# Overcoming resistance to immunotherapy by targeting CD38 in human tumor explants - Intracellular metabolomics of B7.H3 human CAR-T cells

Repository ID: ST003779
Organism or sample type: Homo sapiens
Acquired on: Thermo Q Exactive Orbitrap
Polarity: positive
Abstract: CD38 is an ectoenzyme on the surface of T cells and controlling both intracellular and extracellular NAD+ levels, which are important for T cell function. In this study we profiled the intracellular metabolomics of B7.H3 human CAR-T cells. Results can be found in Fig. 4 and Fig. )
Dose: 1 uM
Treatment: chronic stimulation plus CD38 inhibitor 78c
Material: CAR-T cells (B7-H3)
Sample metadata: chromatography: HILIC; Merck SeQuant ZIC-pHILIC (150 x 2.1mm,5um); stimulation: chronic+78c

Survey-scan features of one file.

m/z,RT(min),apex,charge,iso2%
309.099,3.49,3.2e5,-,-
88.076,3.51,2.1e6,-,-
274.092,3.51,8.2e5,-,-
223.101,3.51,6.2e5,-,-
245.077,3.51,5.7e5,-,-
230.115,3.51,5.0e5,-,-
342.140,3.51,4.3e5,-,-
244.079,3.51,3.3e5,-,-
312.119,3.51,2.9e5,-,-
144.066,3.55,1.7e6,-,-
155.093,3.55,1.2e6,-,-
117.066,3.55,1.2e6,-,-
145.097,3.55,1.2e6,-,-
165.077,3.55,1.1e6,-,-
220.120,3.55,1.0e6,-,-
141.077,3.55,9.8e5,-,-
102.066,3.55,9.5e5,-,-
217.120,3.55,9.0e5,-,-
194.104,3.55,8.6e5,-,-
145.072,3.55,8.6e5,-,-
178.109,3.55,8.5e5,-,-
209.103,3.55,8.5e5,-,-
232.119,3.55,7.9e5,-,-
208.120,3.55,7.3e5,-,-
116.082,3.55,6.1e5,-,-
233.115,3.55,3.9e5,-,-
100.039,3.55,3.5e5,-,-
271.130,3.55,2.9e5,-,-
145.061,3.55,2.6e5,-,-
150.066,3.57,1.4e6,-,-
207.074,3.57,1.2e6,-,-
261.048,3.57,9.1e5,-,-
256.093,3.57,8.0e5,-,-
242.114,3.57,6.6e5,-,-
285.108,3.57,4.9e5,-,-
254.160,3.57,4.6e5,-,-
110.060,3.57,3.0e5,-,-
290.087,3.57,2.6e5,-,-
142.050,3.59,1.1e6,-,-
273.072,3.59,6.8e5,-,-
314.135,3.59,5.5e5,-,-
166.050,3.59,3.7e5,-,-
169.050,3.61,1.1e6,-,-
310.103,3.61,5.9e5,-,-
363.130,3.61,4.1e5,-,-
113.075,3.61,4.0e5,-,-
186.089,3.61,3.3e5,-,-
224.053,3.61,3.1e5,-,-
121.040,3.63,2.1e6,-,-
139.050,3.63,1.5e6,-,-
182.045,3.63,1.3e6,-,-
128.071,3.63,9.6e5,-,-
227.055,3.63,6.8e5,-,-
138.019,3.63,5.8e5,-,-
233.077,3.63,3.0e5,-,-
145.072,3.65,2.3e6,-,-
232.155,3.65,1.9e6,-,-
114.068,3.65,4.3e5,-,-
128.084,3.65,3.5e5,-,-
206.066,3.65,3.3e5,-,-
175.098,3.67,2.3e6,-,-
155.093,3.67,2.3e6,-,-
181.109,3.67,2.2e6,-,-
126.066,3.67,2.1e6,-,-
150.103,3.67,2.1e6,-,-
139.098,3.67,2.1e6,-,-
217.120,3.67,2.0e6,-,-
123.067,3.67,1.9e6,-,-
220.120,3.67,1.9e6,-,-
138.066,3.67,1.9e6,-,-
168.113,3.67,1.8e6,-,-
164.093,3.67,1.8e6,-,-
169.109,3.67,1.8e6,-,-
138.103,3.67,1.8e6,-,-
156.077,3.67,1.7e6,-,-
208.120,3.67,1.7e6,-,-
167.093,3.67,1.7e6,-,-
202.109,3.67,1.7e6,-,-
176.093,3.67,1.7e6,1,-
165.114,3.67,1.6e6,-,-
194.104,3.67,1.6e6,-,-
177.114,3.67,1.6e6,-,-
165.077,3.67,1.6e6,-,-
205.109,3.67,1.6e6,-,-
191.093,3.67,1.5e6,-,-
148.087,3.67,1.5e6,-,-
206.104,3.67,1.5e6,-,-
128.082,3.67,1.5e6,-,-
178.109,3.67,1.4e6,-,-
232.120,3.67,1.4e6,-,-
161.082,3.67,1.4e6,-,-
115.087,3.67,1.3e6,-,-
229.119,3.67,1.3e6,-,-
197.104,3.67,1.2e6,-,-
144.113,3.67,1.2e6,-,-
142.098,3.67,1.2e6,-,-
178.098,3.67,1.2e6,-,-
141.077,3.67,1.1e6,-,-
117.066,3.67,1.1e6,-,-
218.104,3.67,1.1e6,-,-
209.103,3.67,1.1e6,-,-
153.077,3.67,1.1e6,-,-
189.114,3.67,1.0e6,-,-
211.119,3.67,1.0e6,-,-
204.125,3.67,1.0e6,-,-
177.077,3.67,9.9e5,-,-
259.130,3.67,9.8e5,-,-
195.088,3.67,9.7e5,-,-
134.072,3.67,9.5e5,-,-
183.088,3.67,9.4e5,-,-
223.119,3.67,9.4e5,-,-
195.124,3.67,9.1e5,-,-
192.125,3.67,9.1e5,-,-
216.125,3.67,9.1e5,-,-
219.099,3.67,9.0e5,-,-
187.098,3.67,8.9e5,-,-
124.051,3.67,8.8e5,-,-
114.066,3.67,8.8e5,-,-
246.135,3.67,8.7e5,-,-
183.124,3.67,8.7e5,-,-
180.113,3.67,8.4e5,-,-
247.130,3.67,8.4e5,-,-
234.135,3.67,8.3e5,-,-
236.114,3.67,7.9e5,-,-
219.124,3.67,7.6e5,-,-
173.082,3.67,7.5e5,-,-
244.120,3.67,7.3e5,-,-
142.061,3.67,7.3e5,-,-
214.109,3.67,7.0e5,-,-
131.082,3.67,6.7e5,-,-
286.140,3.67,6.6e5,-,-
235.119,3.67,6.5e5,-,-
158.093,3.67,6.2e5,-,-
221.104,3.67,6.2e5,-,-
108.056,3.67,6.0e5,-,-
203.093,3.67,5.7e5,-,-
156.113,3.67,5.3e5,-,-
129.066,3.67,5.2e5,-,-
228.124,3.67,4.7e5,-,-
237.135,3.67,4.6e5,-,-
196.120,3.67,4.4e5,-,-
225.135,3.67,4.3e5,-,-
182.129,3.67,4.3e5,-,-
123.092,3.67,4.2e5,-,-
260.113,3.67,3.9e5,-,-
185.104,3.67,3.9e5,-,-
127.092,3.67,3.7e5,-,-
181.072,3.67,3.7e5,-,-
73.040,3.67,3.6e5,-,-
103.050,3.67,3.5e5,-,-
316.151,3.67,3.4e5,-,-
257.150,3.67,3.2e5,-,-
247.119,3.67,2.9e5,-,-
153.102,3.67,2.8e5,-,-
138.076,3.67,2.6e5,-,-
165.066,3.69,1.5e6,-,-
198.088,3.69,2.8e5,-,-
235.069,3.71,2.1e6,-,-
119.082,3.71,1.8e6,-,-
128.118,3.71,1.4e6,-,-
177.066,3.71,9.5e5,-,-
116.046,3.71,7.2e5,-,-
126.103,3.73,2.5e6,-,-
111.092,3.73,2.4e6,-,-
118.123,3.73,1.2e6,-,-
153.114,3.73,1.1e6,-,-
215.055,3.73,2.7e5,-,-
111.055,3.75,1.8e6,-,-
153.066,3.75,1.7e6,-,-
126.055,3.75,1.5e6,-,-
152.071,3.75,8.8e5,-,-
172.072,3.75,3.8e5,-,-
99.055,3.76,2.0e6,-,-
235.008,3.76,5.0e5,-,-
116.071,3.76,3.9e5,-,-
150.055,3.78,7.6e5,-,-
271.075,3.78,6.7e5,-,-
140.107,3.80,6.6e5,-,-
269.047,3.80,5.5e5,-,-
145.097,3.82,9.5e5,-,-
75.055,3.82,7.6e5,-,-
240.098,3.82,4.1e5,-,-
113.023,3.82,3.8e5,-,-
258.097,3.82,3.5e5,-,-
168.066,3.84,1.8e6,-,-
322.104,3.84,6.5e5,-,-
216.087,3.86,2.0e6,1,-
318.099,3.86,5.7e5,-,-
359.109,3.86,4.5e5,-,-
218.046,3.86,3.5e5,-,-
126.075,3.86,2.9e5,-,-
196.064,3.88,2.4e6,-,-
237.048,3.88,8.6e5,-,-
216.070,3.88,2.7e5,-,-
343.064,3.90,1.3e6,1,-
210.088,3.90,6.8e5,-,-
246.061,3.90,2.6e5,-,-
310.113,3.92,1.9e6,-,-
155.045,3.92,1.7e6,-,-
197.056,3.92,1.3e6,-,-
175.083,3.92,8.0e5,-,-
272.124,3.92,6.2e5,-,-
196.061,3.94,2.3e6,-,-
174.076,3.94,1.7e6,-,-
127.050,3.94,1.5e6,-,-
375.143,3.94,8.3e5,-,-
197.064,3.94,6.5e5,-,-
202.071,3.94,4.8e5,-,-
132.066,3.94,4.4e5,-,-
272.077,3.96,7.4e5,-,-
166.109,3.96,2.9e5,-,-
144.077,3.96,2.9e5,-,-
343.114,3.98,2.0e6,1,-
200.092,3.98,7.5e5,-,-
72.044,3.98,4.8e5,-,-
311.117,3.98,3.9e5,-,-
365.096,3.98,2.9e5,-,-
180.150,4.00,9.7e5,-,-
171.041,4.00,3.4e5,-,-
295.033,4.00,3.0e5,-,-
217.082,4.02,2.5e6,-,-
87.092,4.02,1.2e6,-,-
394.146,4.02,4.6e5,-,-
338.108,4.02,3.4e5,-,-
226.119,4.03,2.5e6,1,-
243.061,4.03,9.5e5,-,-
175.083,4.03,8.7e5,-,-
335.106,4.05,1.1e6,-,-
72.044,4.05,7.8e5,-,-
114.055,4.05,6.6e5,-,-
154.050,4.05,5.6e5,-,-
267.145,4.05,4.8e5,-,-
471.127,4.05,4.6e5,-,-
232.101,4.07,6.0e5,-,-
391.175,4.07,5.4e5,-,-
229.082,4.09,2.2e6,1,-
212.056,4.09,5.3e5,-,-
85.076,4.11,2.4e6,-,-
366.156,4.13,6.7e5,-,-
254.064,4.13,6.4e5,-,-
443.146,4.13,4.6e5,-,-
419.147,4.13,3.1e5,-,-
470.130,4.13,3.1e5,-,-
180.023,4.15,1.2e6,-,-
180.059,4.15,5.2e5,-,-
285.060,4.15,3.6e5,-,-
445.146,4.15,2.9e5,-,-
180.074,4.17,1.2e6,-,-
151.087,4.17,6.0e5,-,-
155.093,4.19,2.4e6,-,-
170.093,4.19,2.3e6,-,-
149.083,4.19,2.3e6,-,-
181.084,4.19,2.3e6,-,-
156.077,4.19,2.2e6,-,-
126.066,4.19,2.1e6,-,-
167.093,4.19,2.1e6,-,-
139.098,4.19,2.1e6,-,-
138.103,4.19,2.1e6,-,-
181.108,4.19,2.0e6,-,-
217.120,4.19,1.9e6,-,-
180.076,4.19,1.9e6,-,-
175.098,4.19,1.9e6,-,-
117.066,4.19,1.8e6,-,-
169.109,4.19,1.7e6,-,-
103.087,4.19,1.7e6,-,-
168.113,4.19,1.7e6,-,-
165.077,4.19,1.6e6,-,-
139.087,4.19,1.6e6,-,-
145.097,4.19,1.5e6,-,-
194.104,4.19,1.5e6,-,-
123.067,4.19,1.5e6,-,-
208.120,4.19,1.5e6,-,-
150.103,4.19,1.5e6,-,-
197.104,4.19,1.5e6,-,-
192.087,4.19,1.5e6,-,-
178.109,4.19,1.5e6,-,-
165.114,4.19,1.5e6,-,-
144.113,4.19,1.5e6,-,-
102.066,4.19,1.4e6,-,-
205.109,4.19,1.4e6,-,-
141.077,4.19,1.4e6,-,-
130.098,4.19,1.3e6,-,-
114.066,4.19,1.3e6,-,-
177.114,4.19,1.3e6,-,-
191.093,4.19,1.3e6,-,-
209.103,4.19,1.2e6,-,-
211.119,4.19,1.2e6,-,-
176.093,4.19,1.2e6,-,-
153.077,4.19,1.1e6,-,-
234.135,4.19,1.1e6,-,-
232.119,4.19,1.1e6,-,-
236.114,4.19,1.1e6,-,-
131.082,4.19,1.1e6,-,-
202.069,4.19,1.0e6,-,-
183.124,4.19,1.0e6,-,-
116.082,4.19,1.0e6,-,-
202.109,4.19,1.0e6,-,-
142.098,4.19,9.9e5,-,-
195.124,4.19,9.8e5,-,-
195.088,4.19,9.6e5,-,-
142.061,4.19,9.6e5,-,-
178.098,4.19,9.5e5,-,-
183.088,4.19,9.3e5,-,-
247.130,4.19,9.3e5,-,-
161.082,4.19,9.2e5,-,-
168.077,4.19,8.9e5,-,-
196.109,4.19,8.7e5,-,-
192.125,4.19,8.5e5,-,-
89.071,4.19,8.5e5,-,-
259.130,4.19,8.4e5,-,-
87.055,4.19,8.3e5,-,-
223.119,4.19,8.2e5,-,-
124.051,4.19,8.1e5,-,-
263.125,4.19,7.9e5,-,-
134.071,4.19,7.8e5,-,-
129.102,4.19,7.7e5,-,-
221.104,4.19,7.7e5,-,-
150.067,4.19,7.6e5,-,-
219.124,4.19,7.2e5,-,-
233.115,4.19,7.2e5,-,-
205.087,4.19,7.2e5,-,-
180.067,4.19,7.2e5,-,-
204.125,4.19,7.1e5,-,-
172.109,4.19,7.0e5,-,-
189.113,4.19,7.0e5,-,-
301.041,4.19,6.8e5,-,-
250.130,4.19,6.6e5,-,-
244.119,4.19,6.5e5,-,-
88.039,4.19,6.4e5,-,-
225.135,4.19,6.4e5,-,-
216.125,4.19,6.3e5,-,-
135.067,4.19,6.0e5,-,-
214.109,4.19,5.5e5,-,-
187.098,4.19,5.4e5,-,-
99.092,4.19,5.2e5,-,-
84.056,4.19,5.2e5,-,-
243.135,4.19,5.2e5,-,-
177.077,4.19,5.1e5,-,-
152.119,4.19,4.4e5,-,-
271.113,4.19,4.3e5,-,-
319.114,4.19,4.3e5,-,-
139.062,4.19,4.3e5,-,-
162.067,4.19,4.1e5,-,-
173.083,4.19,3.9e5,-,-
152.093,4.19,3.7e5,-,-
241.119,4.19,3.4e5,-,-
198.186,4.19,3.3e5,-,-
191.129,4.19,3.2e5,-,-
100.039,4.19,3.2e5,-,-
145.061,4.19,2.8e5,-,-
133.076,4.19,2.8e5,-,-
298.141,4.19,2.8e5,-,-
277.130,4.19,2.7e5,-,-
367.152,4.21,2.4e6,1,-
102.055,4.21,1.7e6,-,-
180.098,4.21,1.7e6,-,-
180.153,4.21,1.1e6,-,-
72.044,4.21,8.2e5,-,-
147.088,4.21,5.6e5,-,-
255.145,4.21,5.2e5,-,-
660.160,4.21,4.7e5,-,-
327.119,4.21,4.7e5,-,-
217.105,4.21,4.3e5,-,-
103.039,4.21,2.9e5,-,-
444.143,4.23,1.4e6,-,-
140.107,4.23,8.5e5,-,-
275.087,4.23,4.8e5,-,-
652.173,4.23,3.9e5,-,-
258.074,4.23,3.7e5,-,-
306.042,4.23,3.5e5,-,-
550.088,4.23,3.4e5,-,-
369.120,4.23,2.9e5,-,-
249.023,4.23,2.7e5,-,-
472.110,4.25,2.5e6,1,-
367.140,4.25,2.3e6,-,-
386.147,4.25,2.2e6,1,-
283.064,4.25,1.5e6,-,-
301.075,4.25,7.1e5,-,-
489.125,4.25,6.7e5,-,-
362.038,4.25,5.6e5,-,-
391.102,4.25,4.7e5,-,-
659.162,4.25,4.3e5,-,-
556.186,4.25,3.9e5,-,-
161.056,4.25,3.2e5,-,-
547.204,4.25,2.6e5,-,-
203.053,4.27,1.2e6,-,-
490.121,4.27,1.2e6,1,-
471.113,4.27,9.8e5,-,-
445.127,4.27,8.7e5,1,-
548.201,4.27,8.4e5,1,-
307.026,4.27,7.2e5,-,-
224.094,4.27,4.7e5,-,-
173.137,4.27,3.8e5,-,-
351.109,4.27,3.4e5,-,-
390.118,4.27,3.2e5,-,-
385.151,4.29,6.0e5,-,-
380.049,4.29,4.1e5,-,-
143.075,4.29,3.4e5,-,-
158.101,4.30,1.6e6,-,-
180.071,4.30,6.0e5,-,-
